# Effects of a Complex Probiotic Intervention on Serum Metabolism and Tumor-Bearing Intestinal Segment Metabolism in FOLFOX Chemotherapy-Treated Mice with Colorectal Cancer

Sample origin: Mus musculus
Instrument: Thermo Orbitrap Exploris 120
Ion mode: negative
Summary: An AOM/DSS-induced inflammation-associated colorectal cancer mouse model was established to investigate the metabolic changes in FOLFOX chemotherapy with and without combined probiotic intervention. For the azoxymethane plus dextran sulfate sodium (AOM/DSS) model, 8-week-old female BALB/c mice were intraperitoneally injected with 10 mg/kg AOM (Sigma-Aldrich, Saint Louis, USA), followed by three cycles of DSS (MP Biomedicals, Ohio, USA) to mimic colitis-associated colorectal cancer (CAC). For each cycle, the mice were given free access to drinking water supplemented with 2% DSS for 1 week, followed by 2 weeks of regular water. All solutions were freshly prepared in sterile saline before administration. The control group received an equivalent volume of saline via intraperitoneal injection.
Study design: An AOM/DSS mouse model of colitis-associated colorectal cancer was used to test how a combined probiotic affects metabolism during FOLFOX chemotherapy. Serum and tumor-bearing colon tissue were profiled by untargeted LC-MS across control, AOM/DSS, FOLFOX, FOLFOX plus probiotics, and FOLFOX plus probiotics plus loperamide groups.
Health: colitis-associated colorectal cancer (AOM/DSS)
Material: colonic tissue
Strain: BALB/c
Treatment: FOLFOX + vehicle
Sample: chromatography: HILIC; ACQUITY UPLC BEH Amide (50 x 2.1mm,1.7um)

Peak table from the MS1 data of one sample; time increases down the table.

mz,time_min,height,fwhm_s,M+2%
673.973,3.51,6.9e4,11,-
150.030,3.52,7.0e5,3,-
74.024,3.52,5.9e5,18,-
203.028,3.52,3.5e5,13,-
495.964,3.52,2.6e5,13,-
466.952,3.52,2.4e5,14,-
105.037,3.52,2.4e5,3,-
384.949,3.52,1.8e5,17,-
331.958,3.52,1.7e5,14,-
712.963,3.52,1.4e5,9,-
453.953,3.52,1.3e5,12,-
248.998,3.52,1.2e5,3,-
799.005,3.52,9.6e4,11,-
627.016,3.52,9.1e4,12,-
249.955,3.52,8.1e4,14,-
146.973,3.52,7.6e4,13,-
674.945,3.52,6.8e4,12,-
389.999,3.53,4.1e5,15,-
426.960,3.53,3.9e5,17,-
302.947,3.53,1.3e5,18,-
528.965,3.53,1.3e5,13,-
650.977,3.53,1.2e5,11,-
593.941,3.53,8.9e4,10,-
86.024,3.53,6.8e4,10,-
447.033,3.54,2.9e5,16,-
225.994,3.54,1.1e5,21,-
344.957,3.56,3.4e5,18,-
545.013,3.56,1.6e5,16,-
446.963,3.56,1.4e5,14,-
202.083,3.56,1.2e5,3,-
601.019,3.56,7.2e4,6,-
486.972,3.56,6.8e4,14,-
683.022,3.56,6.7e4,6,-
71.014,3.57,8.0e5,3,-
381.007,3.57,2.5e5,18,-
102.056,3.57,2.3e5,5,-
364.960,3.57,1.6e5,14,-
307.997,3.57,1.3e5,16,-
743.042,3.57,1.1e5,5,-
511.938,3.57,7.8e4,12,-
365.030,3.58,3.4e5,19,-
360.988,3.58,2.7e5,17,-
463.010,3.58,2.3e5,17,-
579.037,3.58,1.5e5,8,-
577.057,3.58,1.2e5,8,-
568.974,3.58,9.8e4,13,-
448.035,3.58,7.7e4,15,-
282.957,3.59,1.9e5,18,-
661.040,3.59,1.6e5,6,-
497.034,3.59,1.3e5,7,-
259.104,3.59,1.2e5,3,-
371.041,3.59,1.2e5,8,-
308.098,3.59,8.3e4,10,-
445.966,3.59,7.6e4,14,-
677.013,3.59,7.5e4,8,-
519.016,3.59,7.2e4,6,-
416.026,3.59,7.0e4,8,-
437.013,3.59,6.7e4,6,-
473.073,3.60,3.5e5,9,-
413.052,3.60,3.4e5,9,-
194.905,3.60,3.2e5,16,-
495.055,3.60,2.3e5,8,-
197.033,3.60,2.1e5,3,-
555.076,3.60,2.1e5,8,-
148.970,3.60,1.3e5,25,-
220.944,3.60,1.1e5,21,-
476.047,3.60,9.6e4,8,-
637.079,3.60,9.3e4,7,-
511.028,3.60,8.9e4,11,-
249.046,3.61,4.5e5,9,-
391.070,3.61,4.3e5,9,-
309.067,3.61,3.8e5,9,-
145.050,3.61,2.9e5,3,-
331.049,3.61,2.9e5,9,-
313.112,3.61,1.9e5,8,-
445.130,3.61,1.6e5,9,-
429.025,3.61,1.2e5,10,-
489.047,3.61,8.0e4,8,-
167.043,3.63,3.7e5,9,-
262.954,3.63,3.6e5,19,-
188.067,3.63,2.6e5,3,-
243.061,3.63,1.1e5,3,-
211.083,3.63,1.0e5,5,-
278.986,3.63,9.6e4,14,-
289.038,3.63,8.5e4,9,-
245.076,3.63,8.0e4,4,-
429.934,3.63,6.8e4,9,-
189.012,3.64,8.0e5,9,-
347.022,3.64,1.3e5,10,-
296.051,3.64,9.6e4,3,-
394.044,3.64,8.1e4,8,-
214.048,3.65,3.9e5,4,-
186.038,3.65,3.7e5,10,-
77.054,3.65,1.7e5,3,-
377.054,3.65,1.1e5,10,-
265.020,3.65,1.1e5,10,-
399.036,3.65,9.4e4,6,-
366.032,3.65,7.4e4,18,-
378.053,3.65,6.9e4,3,-
131.034,3.66,8.3e5,3,-
324.050,3.66,1.2e5,4,-
459.057,3.66,1.1e5,8,-
235.030,3.66,1.1e5,8,-
407.044,3.66,6.7e4,8,-
73.029,3.67,8.7e5,6,-
283.028,3.67,5.3e5,25,-
188.056,3.67,3.8e5,3,-
215.032,3.67,3.6e5,3,-
359.118,3.67,3.0e5,2,-
99.008,3.67,3.0e5,6,-
213.048,3.67,2.8e5,10,-
76.039,3.67,1.9e5,3,-
432.046,3.67,1.4e5,6,-
217.029,3.67,1.3e5,3,-
221.004,3.67,1.2e5,3,-
120.029,3.67,1.2e5,3,-
317.033,3.67,1.1e5,8,-
350.043,3.67,9.3e4,8,-
295.051,3.67,8.8e4,13,-
321.079,3.67,7.9e4,3,-
285.025,3.67,6.7e4,29,-
161.045,3.68,1.0e6,6,-
325.124,3.68,6.5e5,4,-
193.035,3.68,3.2e5,5,-
298.113,3.68,2.6e5,4,-
367.104,3.68,1.8e5,4,-
200.032,3.68,1.1e5,6,-
127.051,3.68,1.1e5,11,-
118.050,3.69,6.8e5,21,-
480.121,3.69,6.7e5,3,-
182.022,3.69,5.3e5,5,-
311.108,3.69,3.3e5,3,-
399.003,3.69,2.6e5,3,-
562.124,3.69,2.2e5,3,-
502.103,3.69,1.4e5,3,-
113.035,3.69,1.4e5,6,-
299.096,3.69,1.2e5,8,-
195.050,3.69,1.2e5,12,-
230.066,3.69,8.8e4,13,-
668.087,3.69,7.1e4,3,-
622.133,3.69,6.7e4,3,-
398.118,3.71,9.1e5,3,-
253.008,3.71,7.5e5,3,-
216.023,3.71,6.6e5,8,-
101.024,3.71,6.4e5,16,-
319.090,3.71,6.3e5,3,-
171.006,3.71,4.2e5,3,-
573.217,3.71,2.8e5,3,-
420.100,3.71,2.5e5,3,-
402.163,3.71,2.2e5,3,-
274.990,3.71,2.1e5,3,-
414.092,3.71,2.1e5,3,-
272.085,3.71,2.0e5,8,-
317.001,3.71,1.9e5,3,-
504.082,3.71,1.9e5,3,-
338.097,3.71,1.6e5,3,-
586.085,3.71,1.5e5,3,-
400.097,3.71,1.4e5,3,-
483.096,3.71,1.4e5,3,-
436.074,3.71,1.3e5,3,-
401.092,3.71,1.3e5,3,-
354.071,3.71,1.3e5,3,-
258.070,3.71,1.3e5,6,-
197.021,3.71,1.2e5,3,-
279.024,3.71,1.1e5,3,-
388.148,3.71,1.1e5,3,-
484.166,3.71,1.1e5,3,-
496.095,3.71,1.1e5,3,-
481.007,3.71,1.0e5,3,-
458.126,3.71,1.0e5,3,-
152.995,3.71,9.9e4,3,-
565.100,3.71,9.2e4,3,-
518.076,3.71,9.1e4,3,-
318.095,3.71,8.8e4,3,-
255.983,3.71,8.7e4,3,-
520.056,3.71,8.3e4,3,-
192.988,3.71,7.7e4,3,-
267.024,3.71,7.7e4,3,-
361.027,3.71,7.3e4,3,-
414.977,3.71,7.1e4,3,-
602.058,3.71,6.7e4,3,-
302.100,3.72,6.1e5,3,-
210.053,3.72,2.5e5,3,-
228.063,3.72,2.3e5,3,-
209.045,3.72,1.2e5,55,-
114.019,3.72,1.0e5,6,-
130.050,3.72,7.4e4,7,-
147.029,3.73,6.6e5,6,-
231.060,3.73,1.2e5,5,-
217.046,3.74,1.3e5,3,-
256.091,3.74,1.0e5,9,-
85.029,3.74,8.7e4,8,-
460.058,3.74,8.0e4,3,-
296.051,3.75,3.8e5,3,-
378.053,3.75,2.3e5,3,-
174.088,3.75,1.7e5,9,-
261.072,3.75,1.2e5,2,-
135.980,3.75,8.4e4,4,-
470.001,3.75,6.8e4,6,-
383.082,3.76,3.9e5,3,-
299.025,3.76,2.4e5,4,-
405.064,3.76,2.3e5,3,-
123.902,3.76,2.3e5,154,-
414.036,3.76,2.2e5,6,-
316.053,3.76,2.0e5,5,-
389.096,3.76,1.8e5,3,-
314.096,3.76,1.7e5,4,-
300.080,3.76,1.6e5,4,-
372.025,3.76,1.3e5,7,-
411.078,3.76,1.0e5,3,-
392.041,3.76,9.9e4,5,-
336.077,3.76,9.6e4,4,-
341.021,3.76,9.1e4,6,-
408.018,3.76,8.6e4,6,-
320.010,3.76,7.4e4,3,-
403.147,3.76,7.3e4,4,-
281.978,3.76,6.7e4,5,-
343.075,3.78,1.0e6,3,-
256.044,3.78,7.9e5,5,-
266.004,3.78,7.3e5,5,-
359.043,3.78,7.0e5,4,-
128.035,3.78,6.5e5,5,-
228.048,3.78,6.3e5,5,-
365.057,3.78,6.2e5,4,-
332.033,3.78,6.0e5,5,-
253.004,3.78,4.8e5,5,-
102.056,3.78,4.3e5,4,-
327.107,3.78,3.7e5,3,-
375.017,3.78,3.4e5,4,-
381.031,3.78,3.3e5,4,-
353.036,3.78,3.2e5,4,-
151.056,3.78,3.1e5,4,-
234.062,3.78,3.0e5,4,-
338.047,3.78,2.6e5,5,-
259.018,3.78,2.5e5,5,-
534.093,3.78,2.4e5,3,-
349.089,3.78,2.3e5,3,-
528.080,3.78,2.3e5,3,-
134.049,3.78,2.3e5,4,-
331.054,3.78,2.1e5,3,-
228.036,3.78,2.1e5,5,-
512.112,3.78,1.9e5,3,-
422.040,3.78,1.9e5,3,-
324.092,3.78,1.8e5,6,-
335.007,3.78,1.8e5,6,-
268.978,3.78,1.7e5,5,-
184.001,3.78,1.7e5,5,-
550.065,3.78,1.7e5,3,-
428.053,3.78,1.7e5,3,-
107.066,3.78,1.6e5,4,-
441.046,3.78,1.6e5,4,-
444.023,3.78,1.6e5,4,-
287.985,3.78,1.6e5,5,-
506.098,3.78,1.6e5,3,-
457.020,3.78,1.5e5,4,-
310.038,3.78,1.5e5,5,-
244.013,3.78,1.4e5,5,-
371.071,3.78,1.4e5,4,-
354.020,3.78,1.4e5,5,-
463.034,3.78,1.4e5,4,-
447.060,3.78,1.2e5,4,-
326.015,3.78,1.2e5,5,-
450.035,3.78,1.2e5,4,-
556.076,3.78,1.2e5,3,-
544.053,3.78,1.1e5,3,-
430.009,3.78,1.1e5,7,-
246.996,3.78,1.1e5,4,-
540.107,3.78,1.0e5,3,-
400.058,3.78,9.3e4,4,-
466.009,3.78,9.2e4,4,-
522.070,3.78,9.2e4,3,-
244.022,3.78,9.1e4,4,-
234.050,3.78,9.1e4,4,-
572.048,3.78,8.9e4,3,-
438.014,3.78,8.7e4,3,-
160.024,3.78,7.8e4,8,-
147.042,3.78,7.5e4,3,-
190.015,3.78,7.2e4,5,-
293.999,3.78,7.0e4,7,-
523.047,3.78,7.0e4,4,-
272.018,3.79,3.4e5,5,-
348.007,3.79,2.8e5,5,-
290.022,3.79,1.2e5,6,-
350.981,3.79,1.2e5,6,-
387.999,3.79,1.0e5,7,-
496.038,3.79,9.8e4,6,-
459.996,3.79,9.8e4,4,-
288.119,3.79,8.6e4,4,-
305.996,3.79,8.0e4,8,-
420.051,3.79,7.9e4,5,-
417.010,3.79,6.9e4,6,-
304.060,3.80,1.2e5,17,-
404.103,3.80,1.1e5,6,-
490.020,3.80,6.9e4,5,-
236.004,3.81,2.4e5,29,-
354.992,3.82,6.4e5,3,65
301.064,3.82,2.6e5,5,-
203.029,3.82,1.7e5,4,-
323.046,3.82,1.5e5,4,-
307.078,3.82,1.2e5,5,-
345.028,3.82,1.1e5,4,-
136.964,3.82,9.5e4,8,-
361.004,3.82,6.9e4,9,-
382.099,3.84,4.2e5,3,-
247.093,3.84,8.3e4,4,-
329.060,3.84,7.9e4,3,-
236.014,3.85,8.8e5,7,-
217.007,3.85,6.7e5,5,-
251.988,3.85,4.5e5,8,-
287.049,3.85,3.5e5,5,-
318.017,3.85,3.5e5,7,-
154.012,3.85,2.8e5,8,-
214.033,3.85,2.7e5,7,-
217.991,3.85,2.4e5,10,-
238.988,3.85,2.2e5,7,-
309.030,3.85,1.5e5,4,-
400.020,3.85,1.4e5,7,-
214.020,3.85,1.3e5,10,-
336.966,3.85,1.1e5,7,-
331.012,3.85,1.1e5,5,-
273.970,3.85,9.5e4,8,-
346.986,3.85,8.8e4,4,-
229.998,3.85,8.3e4,9,-
312.000,3.85,7.8e4,8,-
373.984,3.85,6.9e4,6,-
115.003,3.86,5.9e5,11,-
333.991,3.86,2.2e5,8,-
320.993,3.86,1.2e5,10,-
415.994,3.86,1.1e5,7,-
322.063,3.86,8.7e4,9,-
296.023,3.86,7.8e4,8,-
254.963,3.86,7.3e4,9,-
217.082,3.87,2.1e5,2,-
258.046,3.87,1.0e5,11,-
240.035,3.87,9.7e4,17,-
394.002,3.87,6.9e4,7,-
203.022,3.89,1.9e5,31,-
346.055,3.90,4.1e5,5,-
198.017,3.90,4.1e5,3,-
302.001,3.90,9.4e4,2,-
133.019,3.90,8.1e4,10,-
317.975,3.90,6.7e4,3,-
240.870,3.91,2.4e5,7,-
178.972,3.91,1.7e5,13,-
238.869,3.91,1.6e5,6,-
237.870,3.91,1.5e5,7,-
234.871,3.91,1.3e5,7,-
162.939,3.91,1.2e5,17,-
239.871,3.91,9.2e4,6,-
242.872,3.91,8.7e4,7,-
236.870,3.91,8.5e4,7,-
96.969,3.92,4.4e5,19,-
233.077,3.92,2.0e5,4,-
227.004,3.92,7.7e4,26,-
360.931,3.92,7.0e4,11,-
274.104,3.93,1.8e5,4,-
274.975,3.93,1.0e5,6,-
232.924,3.93,8.3e4,11,-
181.947,3.93,7.2e4,17,-
396.982,3.93,6.8e4,11,-
172.957,3.95,4.0e5,12,-
226.996,3.95,3.2e5,5,-
154.947,3.95,2.8e5,13,-
258.038,3.95,2.0e5,4,-
323.027,3.95,1.6e5,5,-
219.062,3.95,1.4e5,3,-
463.009,3.95,1.4e5,12,-
298.931,3.95,9.8e4,11,-
280.019,3.95,8.7e4,4,-
239.039,3.95,8.4e4,11,-
239.114,3.95,8.4e4,4,-
203.999,3.95,7.3e4,12,-
380.934,3.95,7.3e4,11,-
340.923,3.95,7.2e4,10,-
255.107,3.95,7.0e4,24,-
258.156,3.95,6.9e4,4,-
217.002,3.96,9.6e5,32,-
254.014,3.96,8.8e5,25,-
299.005,3.96,2.8e5,30,-
278.000,3.96,2.2e5,16,-
353.076,3.96,2.2e5,4,-
154.062,3.96,2.0e5,13,-
166.983,3.96,1.7e5,25,-
247.989,3.96,1.4e5,15,-
219.977,3.96,1.3e5,12,-
307.114,3.96,1.0e5,4,-
328.058,3.96,9.4e4,8,-
278.928,3.96,8.1e4,12,-
375.058,3.96,7.6e4,3,-
260.975,3.96,7.2e4,13,-
355.976,3.96,7.1e4,10,-
313.930,3.97,5.6e5,10,-
321.086,3.97,5.2e5,4,-
306.076,3.97,3.6e5,8,-
257.006,3.97,2.2e5,6,-
202.026,3.97,1.6e5,29,-
198.954,3.97,1.1e5,14,-
560.139,3.97,9.8e4,5,-
237.950,3.97,9.6e4,11,-
314.929,3.97,9.6e4,10,-
